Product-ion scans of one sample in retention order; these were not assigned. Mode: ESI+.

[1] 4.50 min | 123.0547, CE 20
Peak m/z,Int.
123.056,999
80.049,614

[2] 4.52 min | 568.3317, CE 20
Peak m/z,Int.
568.340,999
550.330,54
184.073,641
153.066,74
104.107,576

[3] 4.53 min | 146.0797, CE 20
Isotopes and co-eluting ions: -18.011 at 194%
Peak m/z,Int.
146.082,518
84.080,999

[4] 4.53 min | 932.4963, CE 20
Peak m/z,Int.
498.346,49
497.344,294
496.340,999

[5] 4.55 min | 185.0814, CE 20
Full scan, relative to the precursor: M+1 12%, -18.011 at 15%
Peak m/z,Int.
126.092,999

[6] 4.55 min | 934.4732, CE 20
Peak m/z,Int.
498.349,54
497.343,271
496.340,999

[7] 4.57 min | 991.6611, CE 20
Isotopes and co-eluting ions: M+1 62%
Peak m/z,Int.
991.672,999
989.658,59
599.432,10
520.337,8
497.346,35
496.341,131
104.107,8

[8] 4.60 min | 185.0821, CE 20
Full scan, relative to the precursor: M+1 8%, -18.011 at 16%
Peak m/z,Int.
121.065,999

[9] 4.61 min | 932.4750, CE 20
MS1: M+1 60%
Peak m/z,Int.
498.348,50
497.344,276
496.341,999

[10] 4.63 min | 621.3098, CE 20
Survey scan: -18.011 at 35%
Peak m/z,Int.
361.275,999

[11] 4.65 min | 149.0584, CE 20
Peak m/z,Int.
86.060,999

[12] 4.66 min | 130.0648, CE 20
Peak m/z,Int.
130.066,999
86.096,692

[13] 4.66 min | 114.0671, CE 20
Peak m/z,Int.
114.066,999
70.065,980

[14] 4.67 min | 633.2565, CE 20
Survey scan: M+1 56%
Peak m/z,Int.
633.254,999
520.338,260

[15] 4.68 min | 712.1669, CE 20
Peak m/z,Int.
133.088,634
103.076,373
89.060,999

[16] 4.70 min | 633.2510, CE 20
Peak m/z,Int.
633.256,999
522.355,127
520.341,217
299.139,177

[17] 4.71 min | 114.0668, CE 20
Peak m/z,Int.
70.065,999

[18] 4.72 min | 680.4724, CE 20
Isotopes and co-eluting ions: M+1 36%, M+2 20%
Peak m/z,Int.
664.460,459
663.455,999
607.387,197
133.086,302
89.060,402

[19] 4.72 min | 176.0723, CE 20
Peak m/z,Int.
130.066,999

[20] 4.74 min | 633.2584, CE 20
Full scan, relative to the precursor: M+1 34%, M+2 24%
Peak m/z,Int.
633.257,999
520.334,147
299.139,108

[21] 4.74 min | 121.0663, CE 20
Peak m/z,Int.
80.050,999

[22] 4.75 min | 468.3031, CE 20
Peak m/z,Int.
468.309,999
184.074,851
104.107,420

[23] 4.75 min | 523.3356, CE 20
Peak m/z,Int.
521.345,308
520.342,155
185.077,76
184.074,999
105.110,61
104.107,734

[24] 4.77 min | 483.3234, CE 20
Peak m/z,Int.
483.327,322
481.348,288
184.074,971
104.107,999

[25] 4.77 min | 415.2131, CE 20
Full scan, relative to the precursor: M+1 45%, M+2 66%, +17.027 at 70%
Peak m/z,Int.
119.087,999

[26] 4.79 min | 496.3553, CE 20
Peak m/z,Int.
478.331,56
185.078,57
184.074,999
104.107,647

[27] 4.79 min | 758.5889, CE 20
Peak m/z,Int.
756.551,64
184.074,999
177.114,82
147.102,81
133.087,165
103.077,107
89.060,202

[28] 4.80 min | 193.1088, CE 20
Peak m/z,Int.
95.085,999

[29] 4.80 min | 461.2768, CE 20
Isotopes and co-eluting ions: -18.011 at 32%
Peak m/z,Int.
257.174,936
255.159,999

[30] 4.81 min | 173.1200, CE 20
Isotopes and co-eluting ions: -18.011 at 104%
Peak m/z,Int.
130.065,999

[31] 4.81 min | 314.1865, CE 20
Peak m/z,Int.
114.066,999
103.039,368
91.055,492

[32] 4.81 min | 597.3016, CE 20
Peak m/z,Int.
581.304,271
341.307,578
339.291,450
337.274,999

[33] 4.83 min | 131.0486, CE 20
Peak m/z,Int.
86.097,999

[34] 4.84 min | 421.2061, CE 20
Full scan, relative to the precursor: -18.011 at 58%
Peak m/z,Int.
385.184,194
220.119,608
203.090,999
185.081,607
171.139,289
167.070,221
151.075,190

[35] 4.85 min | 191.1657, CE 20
Peak m/z,Int.
137.097,503
109.101,370
95.085,999

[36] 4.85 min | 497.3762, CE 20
Peak m/z,Int.
478.332,57
185.077,60
184.074,999
104.107,664

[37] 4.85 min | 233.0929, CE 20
Peak m/z,Int.
130.050,999
93.070,905

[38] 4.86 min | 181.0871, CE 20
Peak m/z,Int.
105.033,999

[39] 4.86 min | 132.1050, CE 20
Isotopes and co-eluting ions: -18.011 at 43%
Peak m/z,Int.
86.096,999

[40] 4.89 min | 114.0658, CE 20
Peak m/z,Int.
114.066,560
70.065,999

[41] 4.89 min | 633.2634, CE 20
Peak m/z,Int.
633.256,999
520.341,74
299.137,159

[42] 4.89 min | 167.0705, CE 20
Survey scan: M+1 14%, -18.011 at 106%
Peak m/z,Int.
124.087,999

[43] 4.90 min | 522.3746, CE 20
Peak m/z,Int.
520.342,656
185.077,59
184.074,999
105.111,45
104.107,754
86.096,42

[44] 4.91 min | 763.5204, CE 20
Peak m/z,Int.
761.585,665
760.581,654
191.127,264
184.073,649
147.103,373
133.087,626
103.075,635
101.096,284
89.060,999

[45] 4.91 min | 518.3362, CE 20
Peak m/z,Int.
502.330,61
184.074,999
104.107,788
86.097,40

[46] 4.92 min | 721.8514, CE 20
Peak m/z,Int.
147.103,258
133.087,500
103.075,330
89.060,999
85.065,197

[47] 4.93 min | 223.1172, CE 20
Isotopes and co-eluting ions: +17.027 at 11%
Peak m/z,Int.
204.096,497
186.085,839
150.064,999
122.068,849
103.040,915
94.073,482
85.029,686

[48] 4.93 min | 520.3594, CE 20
Peak m/z,Int.
502.331,51
185.077,52
184.074,999
104.107,784

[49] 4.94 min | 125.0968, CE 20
Peak m/z,Int.
125.072,999

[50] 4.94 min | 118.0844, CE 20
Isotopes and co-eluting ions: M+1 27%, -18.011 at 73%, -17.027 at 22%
Peak m/z,Int.
72.081,999

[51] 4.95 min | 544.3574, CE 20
Peak m/z,Int.
542.326,91
526.329,58
432.314,79
414.300,124
197.081,59
185.078,62
184.074,999
104.107,807
86.097,47

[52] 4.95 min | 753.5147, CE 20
Peak m/z,Int.
184.074,875
147.102,364
133.086,623
103.076,615
101.060,229
89.059,999

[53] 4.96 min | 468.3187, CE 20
Peak m/z,Int.
184.074,999
104.107,515

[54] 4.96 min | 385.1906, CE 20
Peak m/z,Int.
384.385,999

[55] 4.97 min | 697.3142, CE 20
Peak m/z,Int.
184.074,819
177.115,380
147.102,449
133.087,999
103.075,433
89.059,872

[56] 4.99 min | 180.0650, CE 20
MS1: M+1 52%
Peak m/z,Int.
105.045,260
105.034,999

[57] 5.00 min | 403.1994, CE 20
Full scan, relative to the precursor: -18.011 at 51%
Peak m/z,Int.
153.066,999

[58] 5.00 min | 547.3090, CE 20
Peak m/z,Int.
545.343,621
544.341,492
432.313,143
415.306,139
414.301,442
185.076,139
184.074,999
105.110,100
104.107,913

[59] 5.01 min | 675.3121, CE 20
Peak m/z,Int.
184.073,999
147.102,202
133.086,291
103.075,188
89.060,437

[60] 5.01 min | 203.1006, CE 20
Peak m/z,Int.
131.049,979
121.065,999
103.054,616
85.029,773
79.054,566

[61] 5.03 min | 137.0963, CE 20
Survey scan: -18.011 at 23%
Peak m/z,Int.
93.071,999

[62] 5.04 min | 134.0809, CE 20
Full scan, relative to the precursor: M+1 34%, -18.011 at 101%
Peak m/z,Int.
92.050,999
86.097,919

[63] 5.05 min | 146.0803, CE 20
Peak m/z,Int.
146.082,514
86.061,824
84.081,999

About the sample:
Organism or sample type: Homo sapiens
Acquired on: Bruker Impact II QqTOF
Run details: method: HILIC; SeQuant ZIC-pHILIC Column; Bruker Impact II QqTOF; material: serum; clinical group: compensated NAFLD-related cirrhosis; chromatography: HILIC; SeQuant ZIC-pHILIC Column
Data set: Cirrhosis-related metabolomics study
Repository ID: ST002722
